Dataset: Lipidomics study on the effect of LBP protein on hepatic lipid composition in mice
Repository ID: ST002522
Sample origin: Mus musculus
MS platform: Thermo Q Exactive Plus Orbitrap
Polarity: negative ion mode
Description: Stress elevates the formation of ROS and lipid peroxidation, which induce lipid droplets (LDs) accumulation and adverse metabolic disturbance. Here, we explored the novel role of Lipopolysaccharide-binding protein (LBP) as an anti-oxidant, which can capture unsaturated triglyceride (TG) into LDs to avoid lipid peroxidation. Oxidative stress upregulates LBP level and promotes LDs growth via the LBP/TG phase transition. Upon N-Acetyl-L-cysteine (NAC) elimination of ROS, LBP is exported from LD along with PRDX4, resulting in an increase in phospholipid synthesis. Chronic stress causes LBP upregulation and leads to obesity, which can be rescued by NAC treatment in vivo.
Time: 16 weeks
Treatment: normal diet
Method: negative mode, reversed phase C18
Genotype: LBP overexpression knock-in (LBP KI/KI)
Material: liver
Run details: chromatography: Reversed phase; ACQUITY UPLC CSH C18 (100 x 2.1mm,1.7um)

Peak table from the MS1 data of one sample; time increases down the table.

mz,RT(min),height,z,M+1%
298.2449,9.50,8.0e4,-,-
227.0906,9.50,8.0e4,-,-
213.1480,9.50,7.3e4,-,-
213.0133,9.50,6.8e4,-,-
203.0906,9.50,6.5e4,-,-
818.5431,9.52,3.9e5,1,69
207.1428,9.52,3.3e5,-,-
1032.5338,9.52,2.9e5,1,44
958.5277,9.52,2.6e5,1,48
768.5502,9.52,2.3e5,1,44
1026.5154,9.52,2.2e5,-,-
974.5017,9.52,1.7e5,-,-
207.3938,9.52,1.7e5,-,-
728.5192,9.52,1.3e5,-,-
339.2518,9.52,1.1e5,-,-
267.1948,9.52,8.5e4,-,-
860.4338,9.54,4.0e5,-,-
810.5626,9.54,3.6e5,1,44
1499.0802,9.54,3.5e5,-,-
226.7993,9.54,2.1e5,-,-
882.4829,9.54,1.5e5,-,-
208.0633,9.54,6.6e4,-,-
295.1533,9.54,4.9e4,-,-
918.4649,9.56,3.9e5,1,71
772.4620,9.56,3.3e5,1,55
912.4493,9.56,2.6e5,-,-
799.4809,9.56,2.4e5,-,-
812.4715,9.56,1.6e5,-,-
840.4507,9.56,1.3e5,-,-
834.4521,9.56,1.2e5,-,-
896.4788,9.56,1.1e5,-,-
1524.0913,9.56,7.2e4,-,-
316.0344,9.56,7.0e4,-,-
967.5498,9.59,3.8e5,1,53
986.4519,9.59,1.3e5,-,-
866.4594,9.59,1.3e5,-,-
294.1772,9.59,9.1e4,-,-
209.1164,9.59,7.0e4,-,-
297.2051,9.59,6.1e4,-,-
990.5618,9.61,1.7e5,1,49
387.1120,9.61,1.7e5,-,-
241.1063,9.61,8.3e4,-,-
377.0832,9.61,6.6e4,-,-
309.1690,9.61,6.4e4,-,-
870.4766,9.64,3.7e5,1,43
954.4361,9.64,1.8e5,1,51
682.4244,9.64,1.0e5,-,-
934.4507,9.64,9.1e4,-,-
830.4898,9.64,8.5e4,-,-
908.5009,9.64,8.1e4,-,-
299.1844,9.64,6.3e4,-,-
798.4784,9.66,3.4e5,-,-
866.5876,9.66,2.7e5,1,50
886.4494,9.66,2.7e5,1,56
938.4645,9.66,2.2e5,1,53
1012.4691,9.66,2.0e5,1,69
825.4935,9.66,1.8e5,-,-
1006.4516,9.66,1.6e5,1,37
838.4871,9.66,1.4e5,-,-
892.4687,9.66,1.2e5,1,65
800.4787,9.66,1.2e5,-,-
860.4702,9.66,1.2e5,-,-
1023.4286,9.66,9.9e4,-,-
280.9363,9.66,9.7e4,-,-
600.5180,9.66,9.6e4,-,-
211.0957,9.66,9.4e4,-,-
926.5098,9.66,9.4e4,-,-
1080.4558,9.66,7.9e4,-,-
867.4657,9.66,7.8e4,-,-
855.5036,9.66,6.9e4,-,-
775.5322,9.66,6.9e4,-,-
874.4800,9.66,5.2e4,-,-
267.1219,9.66,4.2e4,-,-
558.4623,9.68,2.4e5,1,44
491.3563,9.68,2.2e5,-,-
214.9982,9.68,1.3e5,-,-
215.0638,9.68,6.3e4,-,-
219.8435,9.68,4.5e4,-,-
233.9284,9.68,4.3e4,-,-
650.3980,9.70,4.0e5,1,39
761.5302,9.70,1.8e5,-,-
226.9641,9.70,1.4e5,-,-
745.4802,9.70,1.1e5,-,-
204.9549,9.70,7.9e4,-,-
306.9171,9.70,7.8e4,-,-
762.5635,9.70,7.5e4,1,68
372.8990,9.70,6.9e4,-,-
513.3403,9.70,5.7e4,-,-
262.8780,9.70,5.6e4,-,-
831.4931,9.70,5.0e4,-,-
1038.4802,9.70,4.5e4,-,-
242.9417,9.73,3.6e5,-,-
254.9151,9.73,1.0e5,-,-
247.8081,9.73,8.2e4,-,-
978.4372,9.73,8.0e4,-,-
276.7974,9.73,7.4e4,-,-
435.8914,9.73,6.6e4,-,-
238.9298,9.73,6.1e4,-,-
524.8452,9.73,5.6e4,-,-
318.7351,9.75,3.7e5,-,-
875.5620,9.75,3.2e5,1,44
384.9329,9.75,2.6e5,-,-
452.9198,9.75,1.9e5,-,-
514.8901,9.75,1.5e5,-,-
822.4781,9.75,1.5e5,-,-
1036.4671,9.75,1.4e5,-,-
962.4644,9.75,1.3e5,-,-
333.1331,9.75,1.2e5,-,-
211.8809,9.75,1.1e5,-,-
492.3588,9.75,9.5e4,-,-
786.5622,9.75,9.3e4,-,-
890.4639,9.75,9.0e4,-,-
1546.8507,9.75,8.0e4,1,79
288.9344,9.75,7.1e4,-,-
1030.4506,9.75,6.4e4,-,-
530.8629,9.75,6.2e4,-,-
384.8594,9.75,5.4e4,-,-
374.9043,9.75,5.2e4,-,-
847.5244,9.75,5.2e4,-,-
254.9373,9.75,5.1e4,-,-
598.8507,9.75,5.0e4,-,-
394.8880,9.77,3.8e5,-,-
378.9158,9.77,3.2e5,-,-
968.4808,9.77,2.7e5,1,62
1452.8497,9.77,2.5e5,-,-
446.9030,9.77,1.8e5,-,-
520.9070,9.77,1.1e5,-,-
910.4488,9.77,9.1e4,1,58
800.5432,9.77,9.0e4,1,51
582.8775,9.77,7.8e4,-,-
456.8585,9.77,7.7e4,-,-
848.4820,9.77,7.3e4,1,78
368.8870,9.77,6.7e4,-,-
952.5453,9.80,3.8e5,1,53
981.5649,9.80,2.3e5,-,-
906.5783,9.80,1.9e5,1,58
868.6022,9.80,1.6e5,-,-
1020.5280,9.80,1.5e5,1,57
895.4810,9.80,9.2e4,1,52
402.8824,9.80,8.2e4,-,-
243.1946,9.80,5.1e4,-,-
1023.5354,9.82,3.9e5,-,-
598.5020,9.82,1.6e5,-,-
1091.5212,9.82,1.5e5,-,-
1088.5153,9.82,7.0e4,-,-
455.0994,9.82,4.7e4,-,-
221.8901,9.84,1.3e5,-,-
493.2390,9.84,9.8e4,-,-
1017.5173,9.84,7.5e4,-,-
991.5648,9.84,6.4e4,-,-
214.9531,9.84,6.2e4,-,-
363.8735,9.84,5.3e4,-,-
248.8980,9.84,4.7e4,-,-
219.6467,9.87,3.9e5,-,-
936.5452,9.87,3.6e5,1,42
1024.5180,9.87,2.6e5,-,-
219.8975,9.87,2.3e5,-,-
930.5493,9.87,2.2e5,1,63
1092.5041,9.87,1.9e5,1,58
219.6534,9.87,1.8e5,-,-
1004.5337,9.87,1.7e5,1,57
962.5478,9.87,1.6e5,1,84
992.5673,9.87,1.5e5,1,58
960.4943,9.87,1.4e5,1,66
1144.5185,9.87,1.3e5,1,70
1030.5365,9.87,1.3e5,1,72
219.9041,9.87,8.8e4,-,-
1065.5194,9.87,8.4e4,-,-
1072.5199,9.87,7.8e4,-,-
1137.4981,9.87,6.9e4,-,-
228.9583,9.87,6.8e4,-,-
527.3554,9.87,5.1e4,-,-
467.2400,9.87,4.2e4,-,-
1076.5311,9.89,2.4e5,1,61
702.5040,9.89,2.0e5,1,39
1150.5353,9.89,2.0e5,1,59
895.5777,9.89,1.6e5,-,-
972.5902,9.89,1.5e5,-,-
1160.4941,9.89,9.5e4,1,60
998.5357,9.89,8.6e4,1,71
1218.5212,9.89,8.2e4,-,-
215.1634,9.89,6.1e4,-,-
223.9760,9.89,5.5e4,-,-
253.1426,9.89,5.5e4,-,-
289.8835,9.89,5.0e4,-,-
210.9478,9.91,1.8e5,-,-
780.4672,9.91,1.3e5,-,-
868.4374,9.91,1.2e5,-,-
325.1998,9.91,1.1e5,-,-
229.8724,9.91,1.0e5,-,-
844.5948,9.91,8.3e4,-,-
298.9999,9.91,6.7e4,-,-
215.0669,9.91,5.4e4,-,-
273.1326,9.91,5.2e4,-,-
228.7968,9.91,4.3e4,-,-
788.5767,9.94,3.9e5,1,44
926.4681,9.94,2.2e5,-,-
306.9355,9.94,1.3e5,-,-
910.5748,9.94,9.9e4,-,-
807.4865,9.94,9.2e4,-,-
810.4793,9.94,8.7e4,-,-
335.8888,9.94,8.7e4,-,-
1038.4801,9.94,5.0e4,-,-
902.5098,9.96,2.4e5,1,63
884.4984,9.96,2.2e5,1,40
326.9012,9.96,2.0e5,-,-
446.9029,9.96,1.9e5,-,-
699.4739,9.96,1.7e5,1,61
452.9199,9.96,1.6e5,-,-
304.9123,9.96,1.3e5,-,-
362.9386,9.96,1.3e5,-,-
514.8897,9.96,1.3e5,-,-
970.4970,9.96,1.2e5,-,-
505.3294,9.96,1.1e5,-,-
258.9140,9.96,1.1e5,-,-
440.8857,9.96,7.4e4,-,-
824.4951,9.96,4.7e4,-,-
310.9288,9.98,2.8e5,-,-
384.9328,9.98,2.8e5,-,-
367.9041,9.98,1.3e5,-,-
462.8755,9.98,1.3e5,-,-
520.9071,9.98,1.2e5,-,-
299.9169,9.98,1.1e5,-,-
320.8842,9.98,1.0e5,-,-
203.0585,9.98,9.9e4,-,-
928.5237,9.98,8.4e4,-,-
294.9514,9.98,8.4e4,-,-
530.8631,9.98,7.7e4,-,-
371.8986,9.98,5.9e4,-,-
372.8985,9.98,5.7e4,-,-
374.9042,9.98,5.6e4,-,-
508.8724,9.98,5.1e4,-,-
238.9298,9.98,5.0e4,-,-
460.3274,9.98,4.4e4,-,-
862.5574,10.01,2.5e5,-,-
1026.2494,10.01,2.1e5,1,76
1025.2490,10.01,2.0e5,-,-
858.5214,10.01,1.8e5,-,-
1060.4614,10.01,1.6e5,-,-
814.5927,10.01,1.6e5,1,45
214.9923,10.01,6.5e4,-,-
403.2619,10.01,4.9e4,-,-
225.9581,10.01,4.4e4,-,-
976.5019,10.03,3.6e5,1,42
1050.5046,10.03,2.7e5,1,43
901.5765,10.03,2.7e5,1,55
924.4857,10.03,2.5e5,1,67
830.5206,10.03,2.3e5,-,-
904.5025,10.03,2.2e5,-,-
774.5403,10.03,2.2e5,1,53
770.5245,10.03,2.2e5,-,-
992.4733,10.03,2.1e5,1,49
718.5358,10.03,2.0e5,1,49
230.9540,10.03,2.0e5,-,-
1044.4875,10.03,1.9e5,1,50
860.4642,10.03,1.5e5,1,55
892.5349,10.03,1.4e5,-,-
509.4544,10.03,1.3e5,-,-
972.4890,10.03,1.0e5,-,-
920.4879,10.03,9.8e4,-,-
1118.4912,10.03,9.7e4,-,-
965.4902,10.03,9.3e4,-,-
906.5013,10.03,6.1e4,-,-
361.1611,10.05,8.7e4,-,-
214.9499,10.05,7.2e4,-,-
271.0056,10.05,5.5e4,-,-
843.5835,10.08,3.8e5,1,46
1538.1280,10.08,2.7e5,1,87
930.5100,10.08,1.9e5,-,-
377.2704,10.08,1.7e5,-,-
1070.5030,10.08,1.3e5,-,-
243.1220,10.08,7.5e4,-,-
842.5871,10.10,3.9e5,-,-
1002.5159,10.10,3.6e5,1,53
1018.4883,10.10,3.1e5,1,49
1076.5199,10.10,1.6e5,-,-
956.5198,10.10,1.5e5,-,-
991.5033,10.10,1.5e5,-,-
986.5387,10.10,8.6e4,-,-
230.0473,10.10,5.3e4,-,-
856.5345,10.12,3.2e5,1,58
888.5305,10.12,2.9e5,1,59
886.4770,10.12,2.7e5,-,-
1466.8642,10.12,2.2e5,1,71
918.5511,10.12,2.1e5,1,57
725.5277,10.12,2.0e5,-,-
221.0228,10.12,1.9e5,-,-
215.0201,10.12,1.8e5,-,-
218.1399,10.12,9.1e4,-,-
750.5399,10.15,3.4e5,1,43
805.4858,10.15,3.3e5,-,-
805.6637,10.15,3.3e5,-,-
201.3995,10.15,2.9e5,-,-
215.9860,10.15,7.6e4,-,-
270.2139,10.17,9.2e4,-,-
229.1063,10.17,8.9e4,-,-
1440.8483,10.19,2.5e5,1,68
1683.1507,10.19,2.0e5,-,-
471.3297,10.19,1.7e5,-,-
283.2623,10.19,1.1e5,-,-
486.3487,10.19,8.6e4,-,-
225.1113,10.19,7.3e4,-,-
213.8976,10.21,3.4e5,-,-
213.6532,10.21,3.0e5,-,-
1576.1209,10.21,1.5e5,-,-
213.9040,10.21,1.5e5,-,-
936.4616,10.21,1.0e5,-,-
207.0645,10.21,9.0e4,-,-
341.2672,10.21,8.5e4,-,-
213.0750,10.21,8.4e4,-,-
890.5811,10.21,8.1e4,-,-
257.1013,10.21,6.9e4,-,-
984.5449,10.24,3.3e5,1,54
724.5244,10.24,2.9e5,-,-
1498.8906,10.24,2.5e5,1,73
920.4926,10.24,2.4e5,1,64
1641.1804,10.24,2.0e5,-,-
1000.5164,10.24,1.8e5,1,66
871.5774,10.24,1.6e5,-,-
938.5486,10.24,1.4e5,-,-
884.5382,10.24,1.2e5,-,-
205.0237,10.24,8.5e4,-,-
329.2312,10.24,7.7e4,-,-
221.1529,10.24,7.2e4,-,-
1058.5486,10.26,2.8e5,1,64
948.5901,10.26,2.1e5,-,-
912.5460,10.26,2.1e5,-,-
906.5505,10.26,1.8e5,-,-
1052.5322,10.26,1.4e5,-,-
848.4937,10.26,1.4e5,-,-
241.1061,10.26,8.1e4,-,-
1472.8761,10.28,3.0e5,-,-
811.5273,10.28,1.8e5,-,-
1126.5344,10.28,1.6e5,-,-
1068.5048,10.28,1.5e5,-,-
994.4974,10.28,1.3e5,-,-
493.2386,10.28,1.2e5,-,-
1474.8793,10.28,1.1e5,-,-
827.6243,10.28,1.0e5,-,-
266.1495,10.28,7.6e4,-,-
210.9477,10.30,1.7e5,-,-
878.5115,10.30,1.6e5,-,-
333.1330,10.30,1.2e5,-,-
856.5266,10.30,1.2e5,-,-
886.5502,10.30,1.0e5,-,-
304.9121,10.30,9.5e4,-,-
203.0585,10.30,8.8e4,-,-
320.8842,10.30,8.4e4,-,-
772.5459,10.30,7.8e4,-,-
361.1610,10.30,7.0e4,-,-
829.5763,10.30,6.2e4,-,-
229.8724,10.30,6.1e4,-,-
946.4991,10.30,6.1e4,-,-
204.9386,10.30,5.1e4,-,-
394.8879,10.33,3.8e5,-,-
378.9157,10.33,3.7e5,-,-
242.9416,10.33,3.2e5,-,-
626.5329,10.33,2.8e5,-,-
384.9327,10.33,2.8e5,-,-
310.9289,10.33,2.4e5,-,-
700.5253,10.33,2.2e5,1,45
326.9009,10.33,2.1e5,-,-
889.5776,10.33,1.7e5,-,-
736.5257,10.33,1.5e5,-,-
258.9139,10.33,1.2e5,-,-
226.9641,10.33,1.1e5,-,-
306.9353,10.33,1.1e5,-,-
1466.8649,10.33,1.0e5,-,-
299.9169,10.33,1.0e5,-,-
870.5421,10.33,8.0e4,-,-
271.0053,10.33,5.9e4,-,-
213.1479,10.33,5.6e4,-,-
838.5555,10.35,3.3e5,-,-
536.5010,10.35,2.4e5,-,-
1102.5350,10.35,2.1e5,1,57
621.5171,10.35,2.0e5,-,-
862.5938,10.35,1.6e5,-,-
699.4746,10.35,1.0e5,-,-
1170.5229,10.35,7.3e4,-,-
204.9549,10.35,7.2e4,-,-
253.1426,10.35,5.4e4,-,-
888.5443,10.37,3.9e5,1,59
1035.5544,10.37,2.9e5,1,38
1044.5032,10.37,2.1e5,-,-
1096.5163,10.37,1.9e5,-,-
1029.5357,10.37,1.8e5,1,36
982.5362,10.37,1.8e5,1,49
956.5315,10.37,1.8e5,1,51
1112.4921,10.37,1.3e5,1,55
1024.5196,10.37,7.8e4,-,-
527.3559,10.37,6.1e4,-,-
257.9369,10.37,5.1e4,-,-
882.5485,10.40,3.5e5,1,51
912.4969,10.40,3.0e5,1,44
944.5666,10.40,2.5e5,1,79
1017.5218,10.40,1.7e5,-,-
224.6436,10.40,1.2e5,-,-
1046.5110,10.40,7.1e4,-,-
1090.5010,10.40,7.0e4,-,-
207.1006,10.40,5.3e4,-,-
